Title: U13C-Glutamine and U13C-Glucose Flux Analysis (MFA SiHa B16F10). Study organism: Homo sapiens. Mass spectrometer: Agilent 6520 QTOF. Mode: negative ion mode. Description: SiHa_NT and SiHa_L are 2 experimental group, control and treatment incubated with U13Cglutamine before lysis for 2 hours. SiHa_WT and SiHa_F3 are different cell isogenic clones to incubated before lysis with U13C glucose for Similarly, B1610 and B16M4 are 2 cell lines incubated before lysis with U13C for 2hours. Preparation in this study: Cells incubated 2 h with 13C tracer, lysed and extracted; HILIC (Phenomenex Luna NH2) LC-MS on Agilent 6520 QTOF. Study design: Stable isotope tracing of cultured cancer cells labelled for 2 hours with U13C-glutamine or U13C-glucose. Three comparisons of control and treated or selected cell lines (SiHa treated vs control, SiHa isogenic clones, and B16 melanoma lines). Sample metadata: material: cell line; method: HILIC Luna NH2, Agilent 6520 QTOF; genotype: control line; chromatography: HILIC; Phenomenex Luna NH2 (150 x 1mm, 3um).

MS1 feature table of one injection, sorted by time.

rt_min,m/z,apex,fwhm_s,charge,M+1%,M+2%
27.18,408.992,2.2e3,20,1,32,-
27.18,699.389,2.1e3,24,-,-,-
27.18,673.369,1.4e3,54,-,-,-
27.18,380.975,1.3e3,35,-,-,-
27.18,418.246,1.3e3,34,-,-,-
27.18,168.966,1.2e3,10,-,-,-
27.20,285.047,2.9e3,128,-,-,-
27.20,199.170,1.9e3,19,-,-,-
27.20,390.251,1.7e3,42,-,-,-
27.20,500.658,1.5e3,20,-,-,-
27.20,417.272,1.1e3,19,-,-,-
27.21,459.307,2.2e3,61,-,-,-
27.21,304.170,1.7e3,39,-,-,-
27.21,581.364,1.3e3,45,-,-,-
27.21,445.286,1.1e3,14,-,-,-
27.21,735.371,1.1e3,17,-,-,-
27.23,349.073,2.6e3,19,-,-,-
27.23,361.190,1.4e3,49,-,-,-
27.23,195.025,1.4e3,14,-,-,-
27.23,493.313,1.3e3,43,-,-,-
27.23,591.338,1.2e3,41,-,-,-
27.25,291.057,2.8e3,18,-,-,-
27.25,349.025,2.6e3,19,-,-,-
27.25,461.290,2.4e3,62,-,-,-
27.25,270.881,2.3e3,9,-,-,-
27.25,291.100,1.4e3,13,-,-,-
27.25,519.331,1.3e3,8,-,-,-
27.25,217.102,1.3e3,20,-,-,-
27.25,609.353,1.3e3,44,-,-,-
27.25,430.973,1.3e3,25,-,-,-
27.25,450.290,1.2e3,34,-,-,-
27.26,643.364,1.9e3,48,-,-,-
27.26,196.995,1.5e3,27,-,-,-
27.26,444.973,1.2e3,35,-,-,-
27.26,327.029,1.1e3,6,-,-,-
27.28,514.674,2.8e3,21,2,57,-
27.28,325.032,2.0e3,23,-,-,-
27.28,94.040,1.5e3,19,-,-,-
27.28,235.111,1.3e3,58,-,-,-
27.28,435.277,1.3e3,24,-,-,-
27.28,168.963,1.1e3,8,-,-,-
27.28,60.019,1.1e3,15,-,-,-
27.30,271.227,1.8e3,8,-,-,-
27.31,517.093,2.1e3,27,-,-,-
27.31,176.928,1.6e3,14,-,-,-
27.31,323.191,1.1e3,8,-,-,-
27.33,239.061,1.4e3,16,-,-,-
27.33,295.159,1.2e3,26,-,-,-
27.35,208.071,2.0e3,125,-,-,-
27.35,494.968,1.6e3,26,-,-,-
27.35,257.928,1.3e3,6,-,-,-
27.36,346.120,2.0e3,20,-,-,-
27.36,406.240,1.8e3,10,-,-,-
27.36,297.153,1.7e3,20,-,-,-
27.36,279.163,1.7e3,17,-,-,-
27.36,404.230,1.4e3,25,-,-,-
27.36,418.251,1.3e3,17,-,-,-
27.38,287.097,3.2e3,21,-,-,-
27.38,465.279,1.5e3,12,-,-,-
27.38,256.235,1.1e3,16,-,-,-
27.40,208.935,2.2e3,47,-,-,-
27.40,519.331,1.2e3,16,-,-,-
27.40,483.304,1.1e3,25,-,-,-
27.41,192.069,2.1e3,167,-,-,-
27.43,281.248,1.5e3,16,-,-,-
27.43,463.279,1.4e3,52,-,-,-
27.43,591.333,1.2e3,20,-,-,-
27.45,168.965,1.2e3,54,-,-,-
27.45,334.145,1.1e3,51,-,-,-
27.45,347.209,1.1e3,64,-,-,-
27.46,414.867,1.9e3,16,-,-,-
27.46,304.168,1.3e3,18,-,-,-
27.46,269.242,1.2e3,6,-,-,-
27.48,247.046,1.4e3,15,-,-,-
27.51,150.937,1.6e3,80,-,-,-
27.53,286.912,3.8e3,35,-,-,-
27.53,489.292,1.2e3,30,-,-,-
27.55,193.056,1.5e3,59,-,-,-
27.55,196.994,1.4e3,63,-,-,-
27.55,293.178,1.3e3,18,-,-,-
27.55,345.012,1.1e3,11,-,-,-
27.56,210.921,3.4e3,25,-,-,-
27.56,521.107,1.7e3,29,-,-,-
27.56,120.035,1.3e3,12,-,-,-
27.58,519.110,3.5e3,27,-,-,-
27.60,347.100,1.2e3,6,-,-,-
27.60,448.274,1.1e3,5,-,-,-
27.61,223.029,1.2e3,26,-,-,-
27.61,418.248,1.1e3,28,-,-,-
27.63,247.045,1.3e3,20,-,-,-
27.65,285.046,2.6e3,15,-,-,-
27.65,176.929,1.4e3,20,-,-,-
27.66,174.059,3.4e3,166,-,-,-
27.66,270.884,2.5e3,37,-,-,-
27.66,233.043,1.5e3,21,-,-,-
27.66,520.112,1.4e3,19,-,-,-
27.66,347.093,1.2e3,7,-,-,-
27.68,353.858,1.8e3,79,-,-,-
27.68,604.069,1.2e3,19,1,56,-
27.68,404.232,1.2e3,42,-,-,-
27.71,360.118,2.3e3,11,-,-,-
27.73,581.355,1.2e3,8,-,-,-
27.73,345.016,1.1e3,14,-,-,-
27.75,291.100,1.2e3,37,-,-,-
27.76,603.067,2.0e3,29,-,-,-
27.76,448.267,1.2e3,24,-,-,-
27.78,427.139,2.4e3,23,-,-,-
27.78,468.162,1.9e3,19,-,-,-
27.78,265.003,1.1e3,27,-,-,-
27.78,152.931,1.1e3,41,-,-,-
27.80,265.007,1.2e3,16,-,-,-
27.81,311.114,1.7e3,23,-,-,-
27.81,120.037,1.1e3,9,-,-,-
27.83,569.098,1.1e3,18,1,55,-
27.85,257.925,1.7e3,61,-,-,-
27.88,176.928,1.6e3,6,-,-,-
27.90,157.123,1.3e3,57,-,-,-
27.91,277.124,1.1e3,14,-,-,-
27.93,247.047,1.4e3,18,-,-,-
27.95,253.020,2.4e3,335,-,-,-
27.95,267.148,2.0e3,63,-,-,-
27.95,413.825,1.2e3,14,-,-,-
27.96,318.149,1.4e3,103,-,-,-
28.00,361.193,1.3e3,13,-,-,-
28.00,494.956,1.2e3,9,-,-,-
28.00,209.068,1.1e3,20,-,-,-
28.01,194.936,3.7e3,15,-,-,-
28.01,293.177,1.3e3,21,-,-,-
28.01,120.035,1.3e3,20,-,-,-
28.01,366.886,1.2e3,19,-,-,-
28.03,268.153,1.1e3,26,-,-,-
28.05,275.107,2.1e3,103,-,-,-
28.05,260.922,1.1e3,8,-,-,-
28.05,399.863,1.1e3,25,-,-,-
28.06,416.266,1.8e3,58,-,-,-
28.08,433.137,1.4e3,22,-,-,-
28.10,535.808,2.1e3,129,-,-,-
28.10,817.578,1.4e3,41,-,-,-
28.11,395.868,3.9e3,141,-,-,-
28.13,205.159,1.2e3,27,-,-,-
28.15,176.927,1.3e3,10,-,-,-
28.18,436.970,2.6e3,167,-,-,-
28.18,517.129,1.6e3,8,-,-,-
28.18,447.271,1.6e3,27,-,-,-
28.18,448.267,1.3e3,21,-,-,-
28.18,325.024,1.3e3,9,-,-,-
28.18,304.166,1.2e3,4,-,-,-
28.20,364.889,1.9e3,114,-,-,-
28.20,415.873,1.4e3,48,-,-,-
28.20,594.776,1.4e3,83,-,-,-
28.20,272.883,1.3e3,30,-,-,-
28.20,473.287,1.3e3,37,-,-,-
28.20,254.905,1.1e3,13,-,-,-
28.23,515.152,2.0e3,30,1,45,-
28.23,458.830,1.3e3,161,-,-,-
28.23,455.835,1.2e3,97,-,-,-
28.23,439.876,1.2e3,77,-,-,-
28.25,816.575,2.6e3,52,-,-,-
28.25,196.907,1.8e3,13,-,-,-
28.25,366.889,1.1e3,11,-,-,-
28.25,514.946,1.1e3,85,-,-,-
28.28,842.590,1.8e3,53,-,-,-
28.28,552.817,1.7e3,83,-,-,-
28.30,330.988,1.3e3,4,-,-,-
28.31,500.840,1.1e3,42,-,-,-
28.33,199.170,1.1e3,38,-,-,-
28.35,440.873,2.1e3,151,1,34,36
28.35,257.926,1.5e3,9,-,-,-
28.36,465.150,1.7e3,14,-,-,-
28.36,209.065,1.2e3,14,-,-,-
28.38,196.905,1.8e3,17,-,-,-
28.38,356.995,1.7e3,40,-,-,-
28.38,539.143,1.3e3,59,-,-,-
28.40,247.042,1.7e3,5,-,-,-
28.40,517.091,1.2e3,80,-,-,-
28.40,469.240,1.2e3,5,-,-,-
28.40,416.872,1.2e3,55,-,-,-
28.41,473.845,2.9e3,145,-,-,-
28.41,447.266,1.3e3,4,-,-,-
28.43,434.971,1.5e3,152,-,-,-
28.43,330.992,1.3e3,21,-,-,-
28.45,312.899,1.7e3,16,-,-,-
28.45,372.866,1.3e3,39,-,-,-
28.45,293.172,1.2e3,13,-,-,-
28.46,177.039,2.1e3,83,-,-,-
28.46,264.006,1.7e3,11,-,-,-
28.46,578.815,1.6e3,88,-,-,-
28.48,361.189,1.4e3,98,-,-,-
28.48,415.874,1.3e3,104,-,-,-
28.48,260.920,1.2e3,34,-,-,-
28.48,475.300,1.2e3,17,-,-,-
28.50,264.008,1.9e3,60,-,-,-
28.50,354.855,1.5e3,86,-,-,-
28.50,176.928,1.4e3,17,-,-,-
28.51,275.105,2.0e3,12,-,-,-
28.51,270.885,1.8e3,12,-,-,-
28.51,318.149,1.4e3,61,-,-,-
28.51,143.107,1.2e3,36,-,-,-
28.51,199.171,1.1e3,9,-,-,-
28.53,553.195,1.7e3,39,-,-,-
28.55,255.235,2.2e3,9,-,-,-
28.55,518.848,1.9e3,114,-,-,-
28.55,369.240,1.4e3,23,-,-,-
28.55,447.263,1.3e3,18,-,-,-
28.55,477.839,1.1e3,17,-,-,-
28.56,196.994,1.1e3,34,-,-,-
28.58,325.023,1.3e3,16,-,-,-
28.60,228.206,1.2e3,17,-,-,-
28.61,288.909,3.1e3,142,-,-,-
28.61,195.033,2.1e3,124,-,-,-
28.61,233.046,1.7e3,28,-,-,-
28.61,356.993,1.6e3,14,-,-,-
28.61,287.911,1.3e3,143,-,-,-
28.61,399.862,1.1e3,35,-,-,-
28.61,263.105,1.1e3,16,-,-,-
28.61,500.839,1.1e3,53,-,-,-
28.63,257.924,1.5e3,58,-,-,-
28.65,194.931,3.1e3,7,-,-,-
28.65,410.246,2.1e3,30,-,-,-
28.68,367.243,3.6e3,42,1,29,-
28.68,836.531,1.1e3,37,-,-,-
28.70,407.264,1.4e3,49,-,-,-
28.70,380.905,1.2e3,57,-,-,-
28.73,325.027,1.3e3,5,-,-,-
28.75,476.840,3.4e3,158,-,-,-
28.75,330.985,1.2e3,12,-,-,-
28.75,494.958,1.2e3,70,-,-,-
28.75,830.597,1.1e3,70,-,-,-
28.76,602.236,1.9e3,36,-,-,-
28.76,312.901,1.3e3,16,-,-,-
28.78,194.936,3.0e3,8,-,-,-
28.78,659.198,2.9e3,74,1,61,29
28.78,168.962,1.1e3,11,-,-,-
28.80,768.553,2.0e3,88,-,-,-
28.80,249.022,1.5e3,7,-,-,-
28.80,410.248,1.4e3,12,-,-,-
28.80,325.032,1.2e3,10,-,-,-
28.80,265.005,1.2e3,36,-,-,-
28.81,330.989,1.2e3,100,-,-,-
28.83,413.824,1.1e3,13,-,-,-
28.85,285.048,2.2e3,36,-,-,-
28.85,356.994,2.0e3,17,-,-,-
28.85,769.555,1.1e3,82,-,-,-
28.86,883.533,1.5e3,21,-,-,-
28.88,176.929,1.3e3,78,-,-,-
28.90,334.145,1.2e3,40,-,-,-
28.91,146.028,2.2e3,293,-,-,-
28.93,465.150,1.5e3,12,-,-,-
28.95,270.935,1.1e3,17,-,-,-
28.98,150.937,1.2e3,55,-,-,-
28.98,291.097,1.1e3,9,-,-,-
29.01,536.807,1.5e3,49,-,-,-
29.01,196.905,1.4e3,44,-,-,-
29.01,228.205,1.2e3,54,-,-,-
29.01,209.067,1.1e3,87,-,-,-
29.05,447.270,1.3e3,25,-,-,-
29.05,134.973,1.2e3,106,-,-,-
29.05,312.904,1.2e3,7,3,39,-
29.10,233.044,1.8e3,15,-,-,-
29.11,465.152,1.5e3,16,-,-,-
29.13,293.176,1.1e3,31,-,-,-
29.20,279.163,1.1e3,71,-,-,-
29.21,234.923,2.7e3,105,-,-,-
29.21,864.561,2.0e3,26,-,-,-
29.23,862.551,1.5e3,31,-,-,-
29.23,312.902,1.4e3,64,-,-,-
29.25,194.933,2.6e3,9,-,-,-
29.25,747.534,1.2e3,27,-,-,-
29.25,209.934,1.1e3,24,-,-,-
29.26,393.290,1.1e3,50,-,-,-
29.28,861.550,2.5e3,33,-,-,-
29.30,409.239,1.5e3,10,-,-,-
29.31,285.046,2.3e3,31,1,19,-
29.31,457.831,1.5e3,89,-,-,-
29.31,760.512,1.4e3,34,-,-,-
29.33,885.548,3.8e3,25,1,49,-
29.38,249.027,1.9e3,26,-,-,-
29.41,887.562,1.4e3,68,-,-,-
29.43,311.901,1.5e3,45,-,-,-
29.46,338.896,3.3e3,202,-,-,-
29.48,195.033,1.6e3,70,-,-,-
29.50,774.536,1.9e3,31,1,59,-
29.50,264.007,1.5e3,40,-,-,-
29.53,832.608,1.1e3,110,-,-,-
29.55,361.189,1.1e3,66,-,-,-
29.55,447.269,1.1e3,18,-,-,-
29.56,773.534,3.1e3,30,-,-,-
29.56,194.937,2.9e3,22,-,-,-
29.56,194.904,1.8e3,9,-,-,-
29.58,552.818,1.1e3,31,-,-,-
29.58,265.005,1.1e3,12,-,-,-
29.60,747.528,2.4e3,29,-,-,-
29.63,285.045,2.0e3,22,-,-,-
29.65,325.027,1.5e3,51,-,-,-
29.66,194.934,2.8e3,12,-,-,-
29.66,270.884,1.8e3,12,-,-,-
29.66,267.147,1.6e3,49,-,-,-
29.68,210.925,3.9e3,169,-,-,-
29.68,249.031,1.5e3,10,-,-,-
29.68,196.907,1.2e3,7,-,-,-
29.70,257.924,1.2e3,65,-,-,-
29.73,265.002,1.1e3,7,-,-,-
29.73,334.144,1.1e3,26,-,-,-
29.75,177.039,2.2e3,88,-,-,-
29.78,275.107,2.0e3,92,-,-,-
29.80,120.037,1.6e3,192,-,-,-
29.81,442.135,1.3e3,33,-,-,-
29.81,150.936,1.2e3,38,-,-,-
29.83,918.521,1.9e3,87,-,-,-
29.85,288.909,2.4e3,116,-,-,-
29.86,746.558,2.6e3,102,-,-,-
29.88,325.025,1.5e3,16,-,-,-
29.88,196.907,1.1e3,18,-,-,-
29.90,465.122,1.5e3,8,-,-,-
29.91,289.059,2.5e3,92,1,33,-
29.91,789.547,1.1e3,79,-,-,-
29.93,177.037,1.8e3,12,-,-,-
29.93,518.847,1.3e3,86,-,-,-
29.95,249.027,1.8e3,11,-,-,-
29.98,194.936,2.9e3,19,-,-,-
29.98,863.559,1.0e3,75,-,-,-
30.00,358.878,1.2e3,59,-,-,-
30.03,793.309,3.1e3,62,-,-,-
30.03,996.497,1.3e3,92,-,-,-
30.03,795.310,1.3e3,45,-,-,-
30.05,247.042,3.0e3,16,-,-,-
30.05,919.523,1.1e3,67,-,-,-
30.06,788.543,2.0e3,161,-,-,-
30.06,821.587,1.3e3,159,-,-,-
30.10,871.639,1.5e3,13,-,-,-
30.10,254.905,1.2e3,52,-,-,-
30.11,325.030,1.5e3,41,-,-,-
30.11,819.590,1.1e3,119,-,-,-
30.13,264.010,1.2e3,7,-,-,-
30.13,134.973,1.1e3,32,-,-,-
30.18,392.291,2.0e3,21,-,-,-
30.18,831.284,1.3e3,55,-,-,-
30.21,306.076,2.2e3,100,-,-,-
30.21,211.078,2.1e3,116,-,-,-
30.23,794.310,1.9e3,65,-,-,-
30.23,264.009,1.3e3,25,-,-,-
30.23,1041.041,1.3e3,94,-,-,-
30.25,829.284,2.0e3,48,1,68,-
30.25,473.845,1.8e3,82,-,-,-
30.28,194.934,3.4e3,27,-,-,-
30.28,870.622,2.1e3,72,-,-,-
30.28,173.076,1.2e3,8,-,-,-
30.30,818.588,1.8e3,223,-,-,-
30.30,771.571,1.3e3,151,-,-,-
30.31,982.999,1.9e3,199,-,-,-
30.31,194.904,1.7e3,9,-,-,-
30.31,312.905,1.2e3,8,-,-,-
30.31,291.101,1.1e3,19,-,-,-
30.33,270.881,2.1e3,88,-,-,-
30.41,392.291,2.0e3,219,-,-,-
30.41,312.902,1.1e3,28,-,-,-
30.43,435.083,2.9e3,7,-,-,-
30.43,329.091,1.1e3,8,-,-,-
30.43,327.024,1.1e3,25,-,-,-
30.45,326.031,1.7e3,6,-,-,-
30.48,465.157,1.5e3,7,-,-,-
30.51,844.606,3.3e3,76,-,-,-
30.53,752.558,1.9e3,156,-,-,-
30.56,274.882,1.7e3,18,-,-,-
30.56,845.611,1.7e3,75,-,-,-
30.58,770.569,2.6e3,150,-,-,-
30.58,266.150,2.0e3,33,-,-,-
30.58,465.145,1.4e3,10,-,-,-
30.58,141.016,1.1e3,76,-,-,-
30.60,434.971,1.3e3,112,-,-,-
30.61,210.926,3.6e3,32,-,-,-
30.61,406.159,2.0e3,96,-,-,-
30.63,249.025,2.1e3,6,-,-,-
30.63,264.007,1.2e3,79,-,-,-
30.63,312.987,1.2e3,35,-,-,-
30.63,284.265,1.1e3,14,-,-,-
30.65,176.930,1.3e3,77,-,-,-
30.68,194.936,3.1e3,12,-,-,-
30.68,806.988,1.7e3,203,-,-,-
30.73,249.032,1.9e3,4,-,-,-
30.78,274.880,1.5e3,60,-,-,-
30.81,209.067,1.2e3,26,-,-,-
30.81,318.887,1.1e3,72,-,-,-
30.83,332.269,1.3e3,47,-,-,-
30.83,195.034,1.2e3,58,-,-,-
30.83,873.658,1.1e3,173,-,-,-
30.88,234.923,2.4e3,32,-,-,-
30.90,463.326,1.2e3,19,-,-,-
30.95,186.975,1.8e3,8,-,-,-
30.96,822.585,1.6e3,122,1,54,-
31.06,249.028,2.0e3,19,-,-,-
31.08,294.888,1.3e3,36,-,-,-
31.13,389.308,1.3e3,65,-,-,-
31.15,465.157,1.6e3,36,-,-,-
31.16,134.976,1.1e3,12,-,-,-
31.16,254.906,1.1e3,23,-,-,-
31.25,249.033,2.0e3,19,-,-,-
31.26,285.046,2.1e3,72,-,-,-
31.26,727.531,1.3e3,93,-,-,-
31.33,414.873,2.0e3,87,-,-,-
